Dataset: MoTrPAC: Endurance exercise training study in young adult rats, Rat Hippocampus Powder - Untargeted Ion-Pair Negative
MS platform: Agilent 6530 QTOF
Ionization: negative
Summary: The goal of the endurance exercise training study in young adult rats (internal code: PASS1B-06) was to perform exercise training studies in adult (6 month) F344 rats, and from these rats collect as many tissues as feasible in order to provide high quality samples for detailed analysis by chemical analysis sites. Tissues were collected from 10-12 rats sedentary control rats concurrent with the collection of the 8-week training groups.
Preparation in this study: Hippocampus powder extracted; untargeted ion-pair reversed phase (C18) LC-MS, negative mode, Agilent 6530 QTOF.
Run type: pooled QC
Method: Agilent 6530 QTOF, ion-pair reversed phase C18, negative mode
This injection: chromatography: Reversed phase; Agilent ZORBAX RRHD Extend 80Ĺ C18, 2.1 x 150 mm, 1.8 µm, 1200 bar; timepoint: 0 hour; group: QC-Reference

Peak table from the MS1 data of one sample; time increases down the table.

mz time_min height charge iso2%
400.325 12.14 6.2e2 - -
814.130 12.17 6.6e2 - -
598.966 12.19 8.2e2 - -
633.032 12.19 6.8e2 - -
551.032 12.21 9.3e2 - -
667.625 12.21 9.2e2 - -
636.010 12.21 8.8e2 - -
677.994 12.21 7.3e2 - -
389.241 12.22 1.3e3 - -
554.009 12.22 9.7e2 - -
730.622 12.22 9.3e2 - -
556.981 12.22 6.4e2 - -
627.019 12.24 1.6e3 - -
262.976 12.24 9.4e2 - -
650.814 12.24 8.6e2 - -
593.021 12.24 6.8e2 - -
430.329 12.26 1.4e3 - -
714.974 12.26 8.9e2 - -
498.985 12.26 7.9e2 - -
635.946 12.26 7.3e2 - -
383.290 12.26 6.8e2 - -
587.006 12.27 1.5e3 - -
547.991 12.27 1.2e3 - -
580.989 12.27 1.0e3 - -
119.035 12.27 1.0e3 - -
744.993 12.27 9.1e2 - -
665.963 12.27 8.4e2 - -
711.995 12.27 6.7e2 - -
751.009 12.27 6.1e2 - -
463.012 12.29 2.5e3 - -
539.000 12.29 1.4e3 - -
669.007 12.29 1.3e3 - -
703.004 12.29 1.3e3 - -
662.990 12.29 1.2e3 - -
276.992 12.29 1.1e3 - -
623.974 12.29 8.9e2 - -
674.955 12.29 8.1e2 - -
299.006 12.29 7.6e2 - -
480.985 12.29 6.8e2 - -
680.967 12.29 6.7e2 - -
787.983 12.29 6.5e2 - -
428.359 12.29 6.5e2 - -
621.003 12.31 1.4e3 1 -
629.994 12.31 1.2e3 - -
310.904 12.31 7.7e2 - -
541.972 12.31 7.7e2 - -
955.974 12.31 6.7e2 - -
753.983 12.31 6.0e2 - -
505.001 12.32 1.0e3 - -
592.953 12.32 8.3e2 - -
225.927 12.34 2.4e3 - -
545.017 12.34 1.8e3 - -
507.975 12.34 1.2e3 - -
243.901 12.36 9.1e2 - -
709.024 12.36 8.8e2 - -
583.963 12.36 8.5e2 - -
785.005 12.36 6.1e2 - -
589.979 12.37 1.5e3 - -
727.642 12.37 7.8e2 - -
456.995 12.37 7.7e2 - -
222.951 12.37 6.5e2 - -
671.982 12.39 9.6e2 - -
395.883 12.39 9.5e2 - -
465.988 12.41 1.2e3 - -
850.165 12.41 8.8e2 - -
741.803 12.41 8.2e2 - -
422.997 12.42 7.9e2 - -
1009.105 12.42 6.4e2 - -
308.998 12.44 6.0e2 - -
414.263 12.46 2.5e3 - -
1003.085 12.46 6.4e2 - -
565.844 12.46 6.1e2 - -
748.154 12.46 6.0e2 - -
472.002 12.47 8.3e2 - -
924.125 12.47 7.5e2 - -
1088.069 12.49 6.4e2 - -
1094.079 12.52 6.3e2 - -
820.771 12.54 7.7e2 - -
243.898 12.54 6.6e2 - -
905.747 12.57 9.7e2 - -
327.196 12.57 8.1e2 - -
595.996 12.59 6.1e2 - -
514.284 12.62 2.4e3 1 -
760.476 12.62 6.3e2 - -
59.014 12.64 1.6e3 - -
1075.700 12.64 9.0e2 - -
512.269 12.66 2.2e3 1 -
597.245 12.66 8.8e2 - -
599.262 12.66 8.3e2 - -
1160.680 12.67 6.9e2 - -
505.004 12.67 6.6e2 - -
1040.033 12.67 6.0e2 - -
990.724 12.69 8.0e2 - -
609.036 12.69 7.4e2 - -
507.975 12.69 7.0e2 - -
697.033 12.71 8.7e2 - -
551.034 12.72 1.1e3 - -
711.032 12.74 9.0e2 - -
677.053 12.74 7.0e2 - -
735.794 12.76 7.8e2 - -
601.025 12.76 6.5e2 - -
657.032 12.77 9.1e2 - -
663.047 12.77 7.2e2 - -
593.027 12.77 6.6e2 - -
886.162 12.79 1.2e3 1 -
511.016 12.79 8.3e2 - -
847.027 12.79 7.2e2 - -
613.038 12.79 6.8e2 - -
833.032 12.79 6.4e2 - -
709.035 12.81 8.7e2 - -
399.322 12.81 8.5e2 - -
641.043 12.81 7.6e2 - -
387.025 12.81 6.0e2 - -
474.236 12.82 9.1e2 - -
719.024 12.82 7.8e2 - -
587.015 12.82 7.7e2 - -
695.021 12.82 7.4e2 - -
820.766 12.82 7.1e2 - -
917.088 12.82 7.1e2 - -
781.047 12.82 7.1e2 - -
326.990 12.82 6.9e2 - -
761.058 12.82 6.2e2 - -
1173.946 12.82 6.1e2 - -
554.008 12.84 8.4e2 - -
425.339 12.86 1.1e3 - -
633.047 12.86 7.5e2 - -
655.029 12.86 7.1e2 - -
507.374 12.87 6.5e2 - -
656.834 12.89 1.3e3 - -
647.015 12.89 7.8e2 - -
743.042 12.89 7.0e2 - -
817.030 12.89 6.9e2 - -
1040.040 12.89 6.2e2 - -
627.028 12.91 1.2e3 - -
639.022 12.91 6.8e2 - -
431.285 12.91 6.5e2 - -
589.051 12.91 6.2e2 - -
693.021 12.92 9.4e2 - -
805.035 12.92 9.0e2 - -
112.985 12.92 8.8e2 - -
677.036 12.92 8.7e2 - -
663.025 12.92 8.2e2 - -
795.047 12.92 8.0e2 - -
739.032 12.92 7.7e2 - -
731.051 12.92 7.6e2 - -
400.245 12.92 7.6e2 - -
701.045 12.92 7.1e2 - -
604.039 12.92 6.8e2 - -
803.037 12.92 6.3e2 - -
665.036 12.94 7.1e2 - -
855.053 12.94 7.0e2 - -
771.031 12.94 6.4e2 - -
749.050 12.96 1.2e3 - -
691.040 12.96 1.1e3 - -
589.042 12.96 9.3e2 - -
659.031 12.96 8.9e2 - -
669.021 12.96 8.1e2 - -
605.038 12.96 8.1e2 - -
553.044 12.96 6.2e2 - -
741.042 12.97 1.1e3 - -
789.036 12.97 9.2e2 - -
787.039 12.97 8.9e2 - -
681.035 12.97 8.8e2 - -
603.033 12.97 6.9e2 - -
569.026 12.97 6.8e2 - -
558.329 12.99 2.1e3 - -
675.036 12.99 1.5e3 - -
551.027 12.99 8.0e2 - -
1023.116 12.99 7.7e2 - -
697.039 12.99 7.7e2 - -
938.138 12.99 7.1e2 - -
782.045 12.99 6.4e2 - -
723.038 13.01 1.4e3 - -
713.020 13.01 1.2e3 - -
555.353 13.01 1.0e3 - -
763.034 13.01 9.7e2 - -
327.197 13.01 8.6e2 - -
621.039 13.01 7.3e2 - -
757.050 13.02 1.0e3 - -
785.047 13.02 9.1e2 - -
593.033 13.02 9.1e2 - -
428.277 13.02 8.9e2 - -
756.041 13.02 8.8e2 - -
857.052 13.02 8.8e2 - -
617.031 13.02 8.7e2 - -
657.030 13.02 8.6e2 - -
591.024 13.02 7.5e2 - -
729.097 13.02 7.1e2 - -
641.031 13.04 1.1e3 - -
661.043 13.04 1.1e3 - -
737.051 13.04 1.0e3 - -
725.040 13.04 1.0e3 - -
611.036 13.04 9.4e2 - -
637.035 13.04 9.2e2 - -
767.042 13.04 7.8e2 - -
679.026 13.04 7.8e2 - -
777.051 13.04 7.7e2 - -
931.046 13.04 6.2e2 - -
742.044 13.05 7.7e2 - -
939.055 13.05 6.3e2 - -
